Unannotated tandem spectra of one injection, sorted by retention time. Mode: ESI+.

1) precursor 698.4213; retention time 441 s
mz: 173.1128,184.0728,239.2372,313.2737,467.3752,468.3751,512.3441,557.4042,558.4063,636.3386
Int.: 7,7,14,10,100,29,14,63,21,8

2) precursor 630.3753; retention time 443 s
mz: 109.1017,135.1142,155.1032,173.1090,261.2221,335.2531,489.3587,490.3580,612.3622
Int.: 18,8,6,5,10,5,100,22,6

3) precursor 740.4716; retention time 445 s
mz: 184.0733,185.0766,226.1439,244.1559,313.2734,482.3864,483.3862,650.4475,651.4431,740.4684
Int.: 100,7,22,44,13,56,15,13,6,12

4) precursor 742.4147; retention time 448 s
mz: 184.0735,185.0763,226.1446,244.1542,313.2709,482.3832,483.3890,605.5534,650.4366,740.4714
Int.: 100,5,5,9,4,34,8,6,13,15

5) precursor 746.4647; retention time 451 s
mz: 184.0735,185.0772,186.0864,304.0955,308.2985,605.5472,606.5554,743.4476,744.4531
Int.: 100,6,3,3,7,24,13,4,6

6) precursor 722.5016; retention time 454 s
mz: 89.0600,133.0856,177.1150,184.0731,185.0748,247.2044,291.2349,292.2347,705.4752,722.5096
Int.: 4,14,8,100,8,9,11,4,6,13

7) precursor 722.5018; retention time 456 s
mz: 89.0604,133.0851,177.1114,184.0726,247.2074,291.2305,335.2589,688.4560,705.4742,722.5033
Int.: 8,16,14,100,18,21,5,9,8,18

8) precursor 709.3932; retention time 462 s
mz: 184.0732,211.1320,229.1441,243.0268,299.1471,313.2743,397.1255,467.3709,471.1603,706.4647
Int.: 100,12,12,12,17,22,15,22,11,11

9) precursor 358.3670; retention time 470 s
mz: 106.0838,184.0770,340.3582,358.3668
Int.: 5,5,12,100

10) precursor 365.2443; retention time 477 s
mz: 81.0687,86.0972,95.0853,124.9999,166.0597,184.0726,284.1830
Int.: 4,13,6,14,3,100,7

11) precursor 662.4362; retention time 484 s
mz: 184.0736,185.0748,313.2724,489.3506,519.4122,523.4031,524.4059,561.3796,622.0270,662.4392
Int.: 100,11,6,7,8,16,6,5,18,10

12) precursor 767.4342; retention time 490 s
mz: 93.0704,149.1323,159.1154,184.0732,195.1371,239.2367,313.2741,507.4041,508.4083,509.4098
Int.: 2,8,3,19,4,5,4,100,32,6

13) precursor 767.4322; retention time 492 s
mz: 184.0734,185.0767,195.1416,282.2824,310.3104,313.2795,507.3457,507.4064,508.4076,511.4017
Int.: 100,12,5,5,8,5,5,68,28,5

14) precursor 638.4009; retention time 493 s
mz: 109.1004,125.0927,203.1251,239.2356,313.2765,467.3719,468.3735,494.3949,497.3835,498.3900
Int.: 7,11,14,8,6,39,14,9,100,39

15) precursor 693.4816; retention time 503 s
mz: 184.0733,185.0766,693.4885
Int.: 100,6,10

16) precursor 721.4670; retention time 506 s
mz: 184.0731,275.2007,313.2708,507.4048,508.4082,547.4363,548.4355,587.4681,588.4715,605.4780
Int.: 26,32,21,100,34,49,19,65,28,30

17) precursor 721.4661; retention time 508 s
mz: 275.2003,313.2754,349.2370,507.4043,508.4088,547.4351,587.4666,588.4698,605.4783,606.4805
Int.: 33,15,11,100,35,19,54,23,18,13

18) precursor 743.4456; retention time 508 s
mz: 184.0727,308.2944,605.5493,606.5519,627.4581,645.4694,646.4746,647.4752,725.4410,743.4499
Int.: 79,25,100,32,22,84,36,10,11,62

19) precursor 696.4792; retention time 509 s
mz: 125.0001,184.0728,185.0770,186.0768,514.4460,601.5176,664.4562,665.4645,693.4802
Int.: 3,100,20,10,3,2,12,3,7

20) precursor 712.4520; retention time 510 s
mz: 146.9826,184.0721,507.3994,529.3850,530.3884,531.3907,653.3785,654.3828,655.3992,712.4540
Int.: 20,5,6,100,31,6,67,24,4,42

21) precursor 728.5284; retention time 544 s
mz: 184.0734,259.2050,276.2302,277.2352,294.2432,348.2887,530.4572,548.4683,549.4706,589.5542
Int.: 100,6,22,6,6,5,8,20,9,9

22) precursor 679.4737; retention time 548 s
mz: 184.0737,677.4616,679.4747
Int.: 6,7,100

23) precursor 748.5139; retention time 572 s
mz: 184.0728,265.2518,308.2982,313.2742,573.4896,574.4912,589.4808,605.5504,606.5555,607.5566
Int.: 87,8,10,8,31,12,7,100,47,7

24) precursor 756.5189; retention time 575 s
mz: 184.0730,185.0773,337.2729,597.4870,598.4922,615.4976,616.5012
Int.: 100,4,2,5,2,11,4

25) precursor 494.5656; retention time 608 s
mz: 270.3165,494.5656
Int.: 2,100

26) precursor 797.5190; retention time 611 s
mz: 184.0730,185.0773,519.2922,520.2963,617.4542,741.4470,782.5670,797.5151
Int.: 100,6,6,2,3,3,4,34

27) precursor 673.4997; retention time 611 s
mz: 184.0730,335.2188,336.2243,339.2892,391.2520,575.4598,577.5174,578.5176,671.4824,673.5023
Int.: 6,12,4,3,4,4,7,4,17,100

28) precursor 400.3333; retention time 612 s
mz: 136.0520,137.0594,138.0657,150.0655,151.0735,163.0746,177.0908,178.0929,191.1060,400.3325
Int.: 29,100,32,10,6,8,78,7,6,46

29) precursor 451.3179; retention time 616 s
mz: 151.0733,186.9913,187.0363,188.0384,205.0451,416.3669,451.3199
Int.: 3,3,100,14,8,5,18

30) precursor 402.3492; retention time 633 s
mz: 136.0514,137.0592,138.0661,149.0588,150.0673,163.0747,177.0909,178.0941,191.1077,402.3499
Int.: 33,100,44,5,13,12,75,11,6,53

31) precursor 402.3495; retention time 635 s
mz: 136.0514,137.0592,138.0662,149.0593,150.0670,163.0754,177.0906,178.0943,191.1066,402.3492
Int.: 34,100,42,5,15,10,75,9,7,50

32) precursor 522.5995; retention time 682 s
mz: 264.2689,265.2702,270.3219,282.2777,506.5239,522.5967
Int.: 21,5,4,7,3,100

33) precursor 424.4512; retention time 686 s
mz: 172.1698,422.3808,424.4496
Int.: 16,5,100

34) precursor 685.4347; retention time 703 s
mz: 685.3357,685.4377
Int.: 4,100

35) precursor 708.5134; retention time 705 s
mz: 439.2041,495.2651,496.2684,551.3286,552.3307,607.3899,608.3947,663.4540,664.4576,665.4627
Int.: 9,60,21,93,32,100,46,97,50,9

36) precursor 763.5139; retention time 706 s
mz: 101.0705,120.9664,164.0085,184.0734,599.5078,600.5076,621.4862,622.4894,719.4641,763.5103
Int.: 100,20,42,19,21,8,31,10,17,12

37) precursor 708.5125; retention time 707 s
mz: 439.2051,495.2657,496.2697,551.3288,552.3317,607.3924,608.3950,609.3978,663.4538,664.4576
Int.: 12,62,21,89,35,100,46,9,92,41

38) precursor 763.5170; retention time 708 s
mz: 101.0712,120.9653,164.0094,184.0720,599.5032,621.4855,622.4866,719.4658,720.4691,763.5129
Int.: 100,16,41,18,23,36,15,18,8,16

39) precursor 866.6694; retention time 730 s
mz: 307.2622,802.5397,863.6095,866.6702
Int.: 2,1,2,100

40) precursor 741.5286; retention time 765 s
mz: 123.1171,263.2389,306.2782,307.2814,337.2695,599.5061,600.5072,601.5068,738.5010,739.4301
Int.: 6,7,48,10,11,100,41,6,5,21

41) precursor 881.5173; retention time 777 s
mz: 283.0187,284.0229,286.9907,307.2650,599.5029,621.4908,877.4835,878.4901,879.4929,881.5105
Int.: 100,10,33,10,21,10,12,15,19,37

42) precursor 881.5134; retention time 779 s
mz: 283.0189,284.0237,286.9908,307.2636,599.5060,600.5123,877.4716,878.4872,879.4927,881.5173
Int.: 100,8,34,9,20,9,7,16,24,34

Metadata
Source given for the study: food metagenome
Mass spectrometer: maXis
Preparation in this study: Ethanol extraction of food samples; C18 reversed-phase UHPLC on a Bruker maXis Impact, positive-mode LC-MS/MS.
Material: black eyed peas
Method: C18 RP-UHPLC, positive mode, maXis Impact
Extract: ethanol
Food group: Cowpeas_dry_cooked_NS_as_to_fat_added_in_cooking
Dataset: GFOP - Food - Plate15 grain
